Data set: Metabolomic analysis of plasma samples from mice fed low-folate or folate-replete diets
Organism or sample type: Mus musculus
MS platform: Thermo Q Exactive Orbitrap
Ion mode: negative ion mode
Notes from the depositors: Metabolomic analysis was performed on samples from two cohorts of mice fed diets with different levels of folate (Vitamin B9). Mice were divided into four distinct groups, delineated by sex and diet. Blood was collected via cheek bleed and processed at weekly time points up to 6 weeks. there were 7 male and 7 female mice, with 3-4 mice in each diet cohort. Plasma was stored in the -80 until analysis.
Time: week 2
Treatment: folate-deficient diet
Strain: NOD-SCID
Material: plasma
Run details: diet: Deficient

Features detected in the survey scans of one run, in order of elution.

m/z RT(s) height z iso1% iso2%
354.153 590 4.0e4 - - -
146.039 591 9.3e4 - - -
483.139 591 4.4e4 - - -
194.906 592 1.6e5 - - -
397.990 592 1.4e5 - - -
129.033 592 1.3e5 - - -
488.163 592 1.1e5 - - -
307.104 592 7.5e4 - - -
208.021 592 6.6e4 - - -
295.068 592 4.9e4 - - -
250.020 592 4.0e4 - - -
214.833 593 2.0e5 - - -
107.067 593 1.8e5 - - -
293.043 593 1.4e5 - - -
320.012 593 1.3e5 - - -
329.125 593 1.0e5 - - -
260.078 593 1.0e5 - - -
133.046 593 7.7e4 - - -
299.057 593 4.9e4 - - -
411.127 593 4.1e4 - - -
214.035 593 4.0e4 - - -
168.028 595 4.8e5 - - -
151.057 595 4.1e5 - - -
321.096 595 2.0e5 - - -
315.082 595 1.8e5 - - -
299.104 595 1.6e5 - - -
191.057 595 1.1e5 - - -
309.081 595 6.9e4 - - -
357.135 595 6.6e4 - - -
151.063 595 5.7e4 - - -
359.045 595 5.5e4 - - -
184.002 595 4.4e4 - - -
321.142 596 8.4e4 - - -
337.063 596 7.6e4 - - -
404.003 596 6.6e4 - - -
327.110 596 5.7e4 - - -
562.185 596 4.8e4 - - -
408.022 596 4.8e4 - - -
216.052 596 4.8e4 - - -
307.080 596 4.2e4 - - -
359.099 596 3.6e4 - - -
348.055 597 3.1e5 - - -
349.138 597 2.7e5 - - -
365.106 597 2.5e5 - - -
321.086 597 2.0e5 - - -
385.177 597 1.6e5 1 20 -
371.120 597 1.3e5 - - -
343.112 597 9.9e4 - - -
568.246 597 9.4e4 - - -
393.149 597 8.8e4 - - -
175.086 597 8.8e4 - - -
343.078 597 8.5e4 - - -
269.076 597 7.9e4 - - -
212.045 597 7.5e4 - - -
365.059 597 5.2e4 - - -
146.054 597 4.8e4 - - -
327.156 597 4.5e4 - - -
331.127 597 4.3e4 - - -
888.121 597 4.1e4 - - -
131.090 597 3.9e4 - - -
112.999 597 3.9e4 - - -
186.026 597 3.7e4 - - -
374.051 597 3.5e4 - - -
185.057 598 1.5e5 - - -
516.206 598 1.5e5 1 22 -
157.062 598 1.2e5 - - -
132.080 598 1.2e5 - - -
426.032 598 1.1e5 - - -
268.050 598 1.1e5 - - -
131.088 598 9.8e4 - - -
165.093 598 8.9e4 - - -
356.041 598 7.6e4 - - -
381.080 598 6.5e4 - - -
387.141 598 5.7e4 - - -
131.047 598 4.9e4 - - -
214.069 598 4.8e4 - - -
131.123 598 4.5e4 - - -
363.133 598 4.3e4 - - -
281.015 598 3.8e4 - - -
267.012 598 3.8e4 - - -
182.059 599 5.1e4 - - -
300.050 600 3.9e5 1 10 -
283.105 600 3.3e5 - - -
236.063 600 1.6e5 - - -
111.045 600 5.1e4 - - -
244.131 600 4.9e4 - - -
203.068 600 4.5e4 - - -
349.056 600 4.1e4 - - -
339.094 600 4.0e4 - - -
242.997 600 3.9e4 - - -
175.038 600 3.7e4 - - -
245.013 602 2.1e5 - - -
177.041 602 2.0e5 - - -
267.073 602 1.1e5 - - -
155.035 602 5.9e4 - - -
379.122 602 5.6e4 - - -
302.036 602 5.0e4 - - -
305.088 602 4.7e4 - - -
178.060 602 3.6e4 - - -
242.115 602 3.6e4 - - -
306.077 603 2.6e5 - - -
334.119 603 1.0e5 - - -
357.140 603 8.0e4 - - -
329.109 603 6.8e4 - - -
252.019 603 4.1e4 - - -
142.051 604 2.0e5 - - -
182.044 604 1.6e5 - - -
115.004 604 1.3e5 - - -
356.101 604 5.0e4 - - -
284.038 604 4.3e4 - - -
222.036 604 4.2e4 - - -
236.024 604 3.9e4 - - -
119.017 605 2.1e5 - - -
119.030 605 1.0e5 - - -
218.068 605 9.4e4 - - -
137.036 605 7.7e4 - - -
311.007 605 6.8e4 - - -
320.092 605 5.2e4 - - -
186.041 605 5.1e4 - - -
348.130 605 4.9e4 - - -
78.959 605 4.6e4 - - -
221.067 605 4.1e4 - - -
136.038 606 3.7e5 - - -
136.044 606 2.3e5 - - -
297.071 606 2.0e5 - - -
133.028 606 1.9e5 - - -
292.061 606 1.4e5 - - -
474.148 606 4.6e4 - - -
194.005 606 4.2e4 - - -
287.050 606 4.2e4 - - -
260.126 606 4.1e4 - - -
177.021 606 3.9e4 - - -
92.048 608 3.6e5 - - -
154.013 608 1.6e5 - - -
139.045 608 1.1e5 - - -
479.158 608 9.9e4 - - -
199.016 608 9.5e4 - - -
137.046 608 7.6e4 - - -
243.063 608 6.9e4 - - -
163.025 608 6.5e4 - - -
174.997 608 4.1e4 - - -
331.037 609 1.1e5 - - -
240.001 609 7.0e4 - - -
383.974 609 6.8e4 - - -
326.027 609 5.9e4 - - -
91.022 610 4.8e5 - - -
248.984 610 3.7e5 - - -
212.963 610 2.4e5 - - -
388.984 610 1.5e5 - - -
78.959 610 1.2e5 - - -
156.031 610 1.2e5 - - -
241.095 610 9.9e4 - - -
343.021 610 6.6e4 - - -
513.124 610 6.3e4 - - -
365.003 610 5.5e4 - - -
211.002 610 5.3e4 - - -
624.148 610 5.0e4 - - -
232.981 610 3.5e4 - - -
326.962 611 4.7e5 1 12 7
229.012 611 4.4e5 1 6 -
192.989 611 2.1e5 - - -
254.035 611 1.5e5 - - -
404.939 611 1.4e5 - - -
264.041 611 9.9e4 - - -
422.950 611 5.8e4 - - -
386.929 611 5.2e4 - - -
382.095 611 5.2e4 - - -
252.956 611 4.9e4 - - -
214.971 611 4.8e4 - - -
344.973 611 4.6e4 - - -
334.948 611 4.5e4 - - -
335.063 611 4.4e4 - - -
274.981 611 4.2e4 - - -
230.974 611 3.6e4 - - -
290.100 612 5.8e4 - - -
202.036 612 4.4e4 - - -
280.237 612 3.9e4 - - -
286.094 612 3.8e4 - - -
220.808 613 5.1e4 - - -
218.812 613 4.1e4 - - -
268.087 615 1.1e5 1 24 -
288.910 615 7.3e4 - - -
277.057 615 7.3e4 - - -
363.984 615 4.8e4 - - -
208.935 616 2.7e5 - - -
164.057 616 2.5e5 - - -
210.932 616 1.1e5 - - -
648.203 616 5.6e4 - - -
411.091 616 4.9e4 - - -
140.966 616 4.4e4 - - -
284.137 616 4.2e4 - - -
209.935 616 3.9e4 - - -
286.913 617 1.4e5 - - -
310.903 617 1.3e5 1 28 -
233.925 617 1.2e5 - - -
316.982 617 5.6e4 - - -
174.955 618 2.0e5 - - -
256.094 618 1.3e5 - - -
467.142 618 5.4e4 - - -
74.994 618 4.7e4 - - -
312.061 618 4.1e4 - - -
338.896 618 3.6e4 - - -
296.087 619 3.8e5 1 11 -
122.025 619 1.6e5 - - -
156.944 619 1.1e5 - - -
253.033 619 5.3e4 - - -
335.903 619 5.1e4 - - -
296.039 619 4.9e4 - - -
141.067 619 4.9e4 - - -
377.205 619 4.0e4 - - -
166.015 621 3.0e5 - - -
185.057 621 2.3e5 - - -
190.019 621 1.3e5 - - -
232.011 621 1.2e5 - - -
318.069 621 9.5e4 - - -
234.922 621 9.1e4 - - -
293.892 621 5.3e4 - - -
174.963 621 4.9e4 - - -
503.163 621 4.2e4 - - -
193.036 622 4.3e5 1 5 -
203.068 622 2.8e5 - - -
210.029 622 2.3e5 - - -
112.041 622 2.3e5 - - -
357.105 622 1.7e5 1 13 -
133.015 622 1.1e5 - - -
103.004 622 9.0e4 - - -
243.099 622 6.2e4 - - -
325.114 622 5.5e4 - - -
225.050 623 7.3e4 - - -
197.958 623 4.7e4 - - -
222.008 624 4.4e5 1 6 -
95.980 624 2.8e5 - - -
251.004 624 2.3e5 - - -
168.991 624 6.1e4 - - -
157.015 624 6.1e4 - - -
134.961 624 4.7e4 - - -
260.919 624 3.5e4 - - -
292.892 625 2.1e5 - - -
336.899 625 2.1e5 1 21 -
155.947 625 1.4e5 - - -
328.982 625 1.2e5 - - -
250.008 625 4.9e4 - - -
396.866 625 4.9e4 - - -
327.986 625 4.4e4 - - -
398.974 625 4.1e4 - - -
173.958 626 3.0e5 - - -
73.030 626 2.5e5 - - -
122.968 626 9.2e4 - - -
370.870 626 4.5e4 - - -
327.034 626 4.4e4 - - -
328.926 626 3.8e4 - - -
198.955 628 1.8e5 - - -
162.961 628 1.1e5 - - -
260.024 628 8.7e4 - - -
134.973 628 8.0e4 - - -
188.940 628 7.5e4 - - -
156.955 628 6.1e4 - - -
114.902 628 4.8e4 - - -
216.811 628 4.0e4 - - -
85.030 629 3.0e5 - - -
358.881 629 7.9e4 1 24 -
406.904 629 6.6e4 - - -
257.925 629 6.3e4 - - -
140.979 629 5.1e4 - - -
147.026 629 4.0e4 - - -
242.079 629 4.0e4 - - -
222.916 629 4.0e4 - - -
147.024 629 3.9e4 - - -
116.960 629 3.6e4 - - -
244.906 629 3.6e4 - - -
228.932 630 9.2e4 - - -
298.914 630 8.8e4 - - -
276.932 630 8.7e4 - - -
204.914 630 6.3e4 - - -
206.047 630 6.0e4 - - -
280.904 630 6.0e4 - - -
180.959 630 5.6e4 - - -
320.896 630 4.8e4 - - -
259.921 630 4.4e4 - - -
258.921 631 2.6e5 - - -
96.978 631 1.9e5 - - -
194.940 631 1.3e5 - - -
520.941 631 7.1e4 - - -
460.974 631 6.8e4 - - -
130.999 631 5.7e4 - - -
313.005 631 5.5e4 - - -
170.834 631 4.1e4 - - -
209.031 632 4.6e5 1 6 -
390.982 632 3.8e5 1 16 6
111.009 632 3.8e5 1 7 -
99.009 632 2.9e5 - - -
442.963 632 2.2e5 1 21 -
83.014 632 1.0e5 - - -
408.993 632 5.7e4 - - -
382.997 632 3.5e4 - - -
253.051 634 1.9e5 - - -
284.975 634 9.4e4 - - -
389.986 634 9.1e4 - - -
152.981 634 8.9e4 - - -
231.052 634 7.7e4 - - -
468.960 634 7.5e4 1 26 -
188.987 634 7.2e4 - - -
294.994 634 6.9e4 - - -
364.986 634 6.6e4 - - -
220.937 634 5.3e4 - - -
275.033 634 4.2e4 - - -
206.997 634 4.0e4 - - -
312.110 634 3.6e4 - - -
282.108 635 1.8e5 - - -
203.835 635 1.6e5 - - -
307.152 635 7.4e4 - - -
260.999 636 3.2e5 - - -
255.060 636 6.0e4 - - -
229.084 636 4.4e4 - - -
233.078 637 3.7e5 1 8 -
265.006 637 7.6e4 - - -
300.992 637 5.2e4 - - -
145.062 637 4.9e4 - - -
94.984 637 3.9e4 - - -
243.024 638 4.0e5 - - -
205.833 638 1.6e5 - - -
120.013 638 1.5e5 - - -
124.020 638 8.6e4 - - -
249.027 638 6.3e4 - - -
101.020 638 5.0e4 - - -
269.013 640 1.3e5 - - -
396.958 640 1.2e5 - - -
207.831 640 6.8e4 - - -
151.985 640 5.4e4 - - -
246.028 640 5.3e4 - - -
101.028 640 5.2e4 - - -
172.026 640 4.8e4 - - -
500.931 640 3.9e4 - - -
217.990 640 3.7e4 - - -
150.031 641 4.6e5 - - -
140.012 641 3.0e5 - - -
313.019 641 2.0e5 - - -
101.028 641 8.1e4 - - -
272.961 641 5.7e4 - - -
308.016 641 5.3e4 - - -
407.021 641 5.1e4 - - -
429.003 641 4.6e4 - - -
169.124 641 4.0e4 - - -
245.020 641 3.8e4 - - -
329.998 641 3.7e4 - - -
344.977 642 4.7e5 1 13 9
105.038 642 1.9e5 - - -
206.989 642 1.4e5 - - -
332.993 642 1.3e5 - - -
266.999 642 6.7e4 - - -
335.001 642 6.7e4 - - -
182.971 642 6.6e4 - - -
356.983 642 5.7e4 - - -
410.971 642 4.8e4 - - -
404.944 642 4.3e4 - - -
184.995 642 4.2e4 - - -
356.103 642 3.5e4 - - -
102.028 643 4.5e5 1 14 -
343.981 643 1.2e5 - - -
326.966 643 1.0e5 - - -
422.954 644 1.4e5 1 18 -
296.123 644 9.1e4 - - -
242.913 644 6.5e4 - - -
244.911 644 4.1e4 - - -
274.141 645 4.7e5 1 14 -
260.089 645 2.0e5 1 11 -
264.974 645 1.2e5 - - -
286.956 645 7.7e4 - - -
217.120 645 4.9e4 - - -
224.916 645 3.7e4 - - -
239.035 647 1.4e5 - - -
372.972 647 1.3e5 - - -
201.052 647 9.6e4 - - -
450.949 647 7.0e4 - - -
338.888 647 6.9e4 - - -
323.063 647 5.5e4 - - -
306.990 647 4.0e4 - - -
214.940 647 3.6e4 - - -
259.971 647 3.5e4 - - -
252.925 648 3.9e5 - - -
312.892 648 3.4e5 - - -
284.948 648 2.9e5 - - -
330.903 648 1.5e5 - - -
335.063 648 1.3e5 - - -
294.881 648 9.5e4 - - -
390.869 648 9.4e4 - - -
313.891 648 7.6e4 - - -
235.914 648 6.7e4 - - -
372.859 648 5.7e4 - - -
372.119 648 5.3e4 - - -
219.063 648 5.0e4 - - -
242.992 648 4.7e4 - - -
167.998 648 4.5e4 - - -
356.899 648 3.8e4 - - -
336.994 648 3.7e4 - - -
261.029 649 1.1e5 - - -
207.015 649 8.0e4 - - -
259.014 650 1.6e5 - - -
326.990 650 1.4e5 - - -
330.954 650 1.3e5 - - -
